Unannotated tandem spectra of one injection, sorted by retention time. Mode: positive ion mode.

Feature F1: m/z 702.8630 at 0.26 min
m/z height
80.9480 8
90.9768 100
107.9670 10
120.9872 40
148.9258 11
158.9644 70
164.9211 37
170.9702 54
226.9524 95
362.8702 9

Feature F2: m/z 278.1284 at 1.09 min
m/z height
191.0015 3
259.1153 100
260.1188 20
278.1292 19

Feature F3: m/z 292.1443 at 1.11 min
m/z height
259.1153 100
260.1189 21
273.0948 5
292.1444 21

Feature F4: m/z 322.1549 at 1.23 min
m/z height
303.1414 100
304.1447 28
305.1469 2
322.1559 15

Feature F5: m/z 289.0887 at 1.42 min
m/z height
90.9770 3
229.0516 13
231.0844 11
247.0626 5
289.0903 100

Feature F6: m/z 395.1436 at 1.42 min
m/z height
61.9394 4
145.9033 5
305.1573 100
351.9746 5
395.1456 41

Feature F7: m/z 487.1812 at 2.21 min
m/z height
349.1832 2
393.2103 100
394.2130 8
423.2202 15
487.1865 13

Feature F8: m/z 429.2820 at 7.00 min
m/z height
81.0702 42
89.0598 100
95.0860 40
133.0860 45
323.2570 63
383.2766 41

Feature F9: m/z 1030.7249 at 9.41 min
m/z height
71.0860 3
89.0599 9
95.0855 3
171.1380 11
199.1696 24
227.2009 100
228.2051 4
255.2321 12
283.2637 8
285.2069 6

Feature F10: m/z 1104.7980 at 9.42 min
m/z height
57.0704 3
89.0598 3
95.0856 2
199.1694 13
227.2009 100
228.2042 6
255.2319 11

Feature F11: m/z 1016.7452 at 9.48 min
m/z height
57.0704 3
89.0598 2
95.0856 2
171.1381 8
199.1694 17
227.2009 100
228.2042 6
255.2320 14
283.2633 6

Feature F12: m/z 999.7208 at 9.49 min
m/z height
57.0705 3
89.0598 4
171.1380 17
199.1695 9
227.2009 100
228.2040 14
255.2323 9
283.2632 13

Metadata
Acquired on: Q Exactive
Study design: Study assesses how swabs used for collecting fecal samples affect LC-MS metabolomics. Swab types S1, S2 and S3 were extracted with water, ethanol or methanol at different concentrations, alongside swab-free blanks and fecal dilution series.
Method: C18 RP-UHPLC Q Exactive positive
Run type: blank
Project: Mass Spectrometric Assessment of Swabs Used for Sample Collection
